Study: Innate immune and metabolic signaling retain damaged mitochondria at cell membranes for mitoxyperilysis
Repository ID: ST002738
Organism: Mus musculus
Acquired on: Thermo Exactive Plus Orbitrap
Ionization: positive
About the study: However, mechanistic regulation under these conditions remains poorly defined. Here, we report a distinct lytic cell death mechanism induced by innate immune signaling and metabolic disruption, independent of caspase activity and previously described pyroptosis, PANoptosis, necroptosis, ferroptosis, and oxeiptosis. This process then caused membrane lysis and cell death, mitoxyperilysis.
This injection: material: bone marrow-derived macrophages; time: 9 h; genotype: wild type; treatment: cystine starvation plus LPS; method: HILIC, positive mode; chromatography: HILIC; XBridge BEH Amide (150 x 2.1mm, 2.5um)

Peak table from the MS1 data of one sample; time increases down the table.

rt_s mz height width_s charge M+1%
1003 304.1231 4.5e5 9 - -
1003 790.9918 3.2e5 16 - -
1003 672.0034 2.8e5 25 - -
1003 804.0202 2.6e5 18 - -
1003 468.1296 2.3e5 11 - -
1003 655.9708 2.2e5 14 - -
1005 345.0997 1.0e6 9 - -
1005 877.0090 6.8e5 43 1 43
1005 427.1026 6.7e5 14 - -
1005 263.0972 6.6e5 11 - -
1005 673.1108 5.5e5 9 - -
1005 591.1085 4.8e5 16 - -
1005 241.1153 4.7e5 9 - -
1005 313.0761 4.3e5 9 - -
1005 203.0522 4.0e5 11 - -
1005 105.0202 3.9e5 23 - -
1005 509.1058 3.7e5 14 - -
1005 251.1355 2.8e5 11 - -
1005 185.1804 2.6e5 34 - -
1005 433.2398 2.0e5 25 - -
1005 409.9623 2.0e5 39 - -
1008 98.5118 1.5e6 14 - -
1008 331.0840 7.1e5 9 - -
1008 665.9999 4.8e5 41 - -
1008 227.0996 4.5e5 7 - -
1008 846.0236 4.4e5 45 - -
1008 597.5109 4.4e5 66 - -
1008 820.9687 4.3e5 29 - -
1008 800.9789 2.6e5 34 - -
1008 84.1234 2.6e5 11 - -
1008 307.2233 2.4e5 16 - -
1008 239.1610 2.3e5 54 - -
1008 667.9873 2.2e5 30 - -
1008 556.0074 1.9e5 39 - -
1010 885.0204 1.9e6 43 - -
1010 803.5187 7.0e5 50 - -
1010 574.9615 5.8e5 47 - -
1010 185.0480 2.4e5 23 - -
1010 293.2440 2.3e5 47 - -
1010 364.9514 2.1e5 18 - -
1010 637.4752 2.0e5 16 - -
1012 582.9934 2.5e6 199 1 19
1012 829.0010 1.5e6 47 1 25
1012 654.9673 1.1e6 47 - -
1012 736.9702 9.6e5 41 - -
1012 257.0533 6.1e5 11 - -
1012 754.0047 5.9e5 43 - -
1012 764.0206 5.4e5 90 - -
1012 677.9742 4.4e5 27 2 51
1012 251.0315 3.2e5 41 - -
1012 339.0559 2.8e5 9 - -
1012 491.9655 2.8e5 27 - -
1012 186.9274 2.6e5 79 - -
1012 772.9694 2.3e5 23 - -
1012 284.9711 2.1e5 25 - -
1015 679.5122 1.8e6 70 - -
1015 746.9985 1.6e6 92 1 22
1015 268.8800 5.9e5 25 - -
1015 666.9853 5.7e5 45 - -
1015 501.9945 5.4e5 47 - -
1015 585.4834 3.8e5 29 2 55
1015 656.9640 3.5e5 50 - -
1015 689.9691 2.9e5 36 - -
1015 848.9940 2.4e5 7 - -
1015 441.9619 2.0e5 30 - -
1017 365.1921 1.2e6 68 - -
1017 429.1266 1.1e6 9 - -
1017 543.9812 6.5e5 23 - -
1017 625.9832 5.8e5 27 2 44
1017 89.5065 4.4e5 20 - -
1017 104.9638 4.0e5 27 - -
1017 872.9930 3.6e5 23 - -
1017 831.4939 3.5e5 20 2 99
1017 529.0223 2.5e5 34 - -
1017 611.0241 2.1e5 29 - -
1017 663.9867 2.0e5 18 - -
1017 608.9899 2.0e5 23 - -
1019 163.1326 2.6e6 41 - -
1019 845.0205 2.6e6 90 - -
1019 664.9960 2.3e6 95 - -
1019 98.5118 2.2e6 20 - -
1019 606.9645 1.8e6 41 1 14
1019 187.1187 1.1e6 72 - -
1019 90.9765 1.1e6 287 - -
1019 113.9635 7.0e5 41 - -
1019 492.9592 6.9e5 47 - -
1019 795.0068 6.7e5 72 2 59
1019 627.0745 4.6e5 9 - -
1019 577.0930 4.5e5 11 - -
1019 173.9845 4.4e5 25 - -
1019 209.1143 4.2e5 79 - -
1019 199.0009 4.1e5 32 - -
1019 157.9744 3.6e5 16 - -
1019 280.9531 3.5e5 34 - -
1019 111.0200 3.0e5 20 - -
1019 513.1264 2.9e5 11 - -
1019 759.9768 2.7e5 39 - -
1019 87.0038 2.4e5 20 - -
1019 276.9575 2.0e5 25 - -
1019 301.1399 1.9e5 25 - -
